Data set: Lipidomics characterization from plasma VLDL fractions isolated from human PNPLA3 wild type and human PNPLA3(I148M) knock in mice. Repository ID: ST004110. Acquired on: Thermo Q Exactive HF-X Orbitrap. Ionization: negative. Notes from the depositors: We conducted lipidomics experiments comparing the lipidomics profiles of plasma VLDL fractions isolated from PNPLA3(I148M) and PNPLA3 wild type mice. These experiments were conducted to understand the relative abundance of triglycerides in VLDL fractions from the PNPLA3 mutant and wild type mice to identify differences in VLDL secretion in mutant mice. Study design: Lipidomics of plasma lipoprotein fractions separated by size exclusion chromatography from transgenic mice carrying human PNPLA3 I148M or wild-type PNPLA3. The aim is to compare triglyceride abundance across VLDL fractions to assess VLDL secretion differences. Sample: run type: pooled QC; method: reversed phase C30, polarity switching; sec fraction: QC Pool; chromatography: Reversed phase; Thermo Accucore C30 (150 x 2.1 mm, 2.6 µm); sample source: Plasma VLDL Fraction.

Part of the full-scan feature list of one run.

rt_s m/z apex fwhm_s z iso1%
730 586.904 2.9e5 23 - -
730 618.868 2.7e5 16 - -
730 933.576 1.5e5 14 - -
730 1001.563 1.1e5 9 - -
730 600.920 9.8e4 9 - -
731 608.847 2.4e5 15 - -
731 536.929 2.0e5 10 - -
731 794.633 1.7e5 3 - -
731 688.550 1.1e5 7 - -
731 1656.123 1.0e5 6 1 125
731 1116.494 9.5e4 7 - -
732 791.544 3.3e5 7 - -
732 753.544 2.7e5 7 - -
732 1054.525 2.1e5 11 1 68
732 616.870 1.0e5 9 - -
732 301.526 8.6e4 21 - -
733 611.562 2.1e5 16 - -
733 772.959 1.8e5 19 - -
733 727.602 1.7e5 18 - -
733 345.983 1.4e5 19 - -
733 980.520 1.3e5 8 - -
733 245.989 1.2e5 53 - -
733 295.036 1.1e5 7 - -
733 372.127 1.1e5 28 - -
733 212.897 1.1e5 9 - -
733 282.943 9.8e4 11 - -
734 208.073 1.3e5 54 - -
734 456.898 3.6e5 17 - -
734 519.920 2.1e5 15 - -
734 551.884 1.9e5 3 - -
734 471.405 1.6e5 19 - -
734 622.797 1.3e5 16 - -
734 300.082 1.3e5 27 - -
734 743.596 1.0e5 4 - -
734 467.949 1.0e5 14 - -
734 530.811 9.7e4 12 - -
735 540.833 2.6e5 15 - -
735 732.627 1.9e5 23 - -
735 699.619 1.6e5 24 - -
735 454.901 1.5e5 15 - -
735 644.961 1.4e5 17 - -
735 598.858 1.4e5 13 - -
735 468.917 1.2e5 13 - -
735 944.565 1.2e5 11 1 71
735 485.162 1.1e5 19 - -
735 383.119 8.6e4 12 - -
736 522.910 3.2e5 15 - -
736 486.952 3.1e5 16 - -
736 480.961 2.7e5 15 - -
736 574.820 2.2e5 17 - -
736 532.932 2.2e5 18 - -
736 474.908 2.2e5 15 - -
736 528.814 2.0e5 15 - -
736 483.962 1.2e5 16 - -
736 436.952 1.1e5 15 - -
736 438.949 1.1e5 4 - -
736 594.964 9.6e4 4 - -
737 1026.257 2.1e5 4 1 57
737 358.086 1.8e5 24 - -
737 469.946 1.4e5 12 - -
737 287.070 1.3e5 17 - -
737 514.455 1.2e5 15 - -
737 473.940 1.1e5 5 - -
737 525.471 9.8e4 19 - -
737 592.830 8.7e4 4 - -
738 316.096 3.2e5 24 - -
738 460.892 2.5e5 17 - -
738 272.051 2.2e5 19 - -
738 570.825 2.1e5 13 - -
738 427.972 1.9e5 17 - -
738 1025.256 1.7e5 4 - -
738 488.949 1.5e5 18 - -
738 422.937 1.4e5 12 - -
738 400.109 1.3e5 8 - -
738 427.157 1.2e5 16 - -
738 544.852 1.2e5 16 - -
738 543.028 9.3e4 7 - -
739 504.876 3.2e5 15 - -
739 299.098 3.0e5 14 - -
739 244.055 2.6e5 15 - -
739 918.615 2.3e5 9 1 40
739 249.220 2.0e5 30 - -
739 530.935 2.0e5 16 - -
739 414.125 1.6e5 26 - -
739 744.956 1.5e5 18 - -
739 507.901 1.4e5 17 - -
739 488.862 1.2e5 13 - -
739 865.652 1.2e5 7 - -
739 762.603 1.2e5 19 - -
739 582.844 1.2e5 12 - -
739 315.082 1.1e5 7 - -
739 736.587 1.0e5 15 - -
740 372.114 3.2e5 54 - -
740 359.108 3.1e5 15 - -
740 470.913 2.6e5 17 - -
740 814.603 2.5e5 50 - -
740 238.008 1.8e5 19 - -
740 287.098 1.5e5 50 - -
740 539.865 1.4e5 18 - -
740 569.515 1.3e5 12 - -
740 509.495 1.2e5 22 - -
740 230.098 1.2e5 6 - -
740 639.594 1.1e5 17 - -
740 541.862 1.1e5 12 - -
740 385.135 1.1e5 8 - -
740 542.487 1.0e5 12 - -
740 485.959 1.0e5 13 - -
740 986.600 1.0e5 12 - -
740 426.931 9.3e4 13 - -
741 343.124 2.9e5 11 - -
741 548.883 2.9e5 18 - -
741 485.421 2.6e5 17 1 38
741 342.053 2.6e5 10 - -
741 566.893 2.3e5 15 - -
741 413.091 2.2e5 12 - -
741 542.830 2.1e5 14 - -
741 355.087 2.1e5 14 - -
741 558.869 2.0e5 15 - -
741 474.933 1.4e5 13 - -
741 462.889 1.4e5 13 - -
741 344.091 1.3e5 73 - -
741 399.150 1.2e5 13 - -
741 222.000 1.1e5 28 - -
741 448.997 9.9e4 9 - -
742 583.530 3.6e5 17 - -
742 556.502 2.6e5 17 - -
742 534.867 2.1e5 15 - -
742 249.010 2.1e5 9 - -
742 564.896 2.0e5 15 - -
742 503.907 2.0e5 17 - -
742 458.956 2.0e5 11 - -
742 534.931 1.8e5 35 - -
742 694.958 1.8e5 20 - -
742 496.850 1.6e5 16 - -
742 236.106 1.6e5 19 - -
742 428.102 1.6e5 11 - -
742 600.854 1.3e5 14 - -
742 602.854 1.3e5 80 - -
742 221.154 1.3e5 14 - -
742 584.841 3.3e5 15 - -
742 508.870 3.1e5 16 - -
742 572.823 2.7e5 17 - -
742 590.833 2.4e5 15 - -
742 510.866 1.8e5 5 - -
742 457.389 1.8e5 17 - -
742 521.917 1.7e5 12 - -
742 1965.930 1.4e5 12 - -
742 524.820 1.4e5 13 - -
742 386.130 1.3e5 19 - -
742 498.971 1.2e5 12 - -
742 383.354 1.2e5 7 - -
742 424.934 1.1e5 15 - -
742 620.800 1.1e5 15 - -
742 871.538 1.0e5 5 - -
742 524.907 1.0e5 14 - -
743 494.853 3.1e5 17 - -
743 472.911 2.9e5 16 - -
743 425.401 2.0e5 25 - -
743 555.877 1.5e5 13 - -
743 436.978 1.1e5 13 - -
743 537.868 1.0e5 13 - -
743 496.974 8.8e4 12 - -
744 490.859 3.2e5 17 - -
744 876.524 3.0e5 7 1 45
744 542.856 2.9e5 16 1 21
744 526.817 2.3e5 15 - -
744 455.411 2.2e5 84 - -
744 538.838 1.8e5 15 - -
744 944.510 1.6e5 9 - -
744 520.890 1.0e5 14 - -
745 466.945 3.6e5 16 - -
745 262.075 2.2e5 5 - -
745 471.943 1.6e5 22 - -
745 222.878 1.4e5 3 - -
745 397.369 1.4e5 20 - -
745 299.919 1.3e5 26 - -
745 544.828 1.3e5 13 - -
745 250.981 1.1e5 56 - -
746 484.446 1.0e5 39 - -
746 783.598 9.8e4 9 - -
747 237.076 8.4e4 15 - -
748 311.169 1.3e5 25 - -
748 249.120 1.3e5 7 - -
749 312.911 2.1e5 72 - -
749 385.135 8.8e4 12 - -
750 384.083 9.5e4 11 - -
750 248.938 2.9e5 13 - -
750 608.847 2.5e5 81 - -
750 773.583 1.8e5 12 1 53
750 1733.943 1.1e5 6 - -
750 830.498 1.0e5 5 - -
750 756.946 8.7e4 16 - -
751 469.427 9.0e4 26 - -
752 896.556 2.2e5 11 - -
752 1045.549 1.3e5 7 - -
752 314.909 1.1e5 23 - -
752 902.595 8.9e4 4 - -
753 206.646 2.3e5 10 - -
753 443.151 2.3e5 21 - -
753 624.859 2.2e5 35 - -
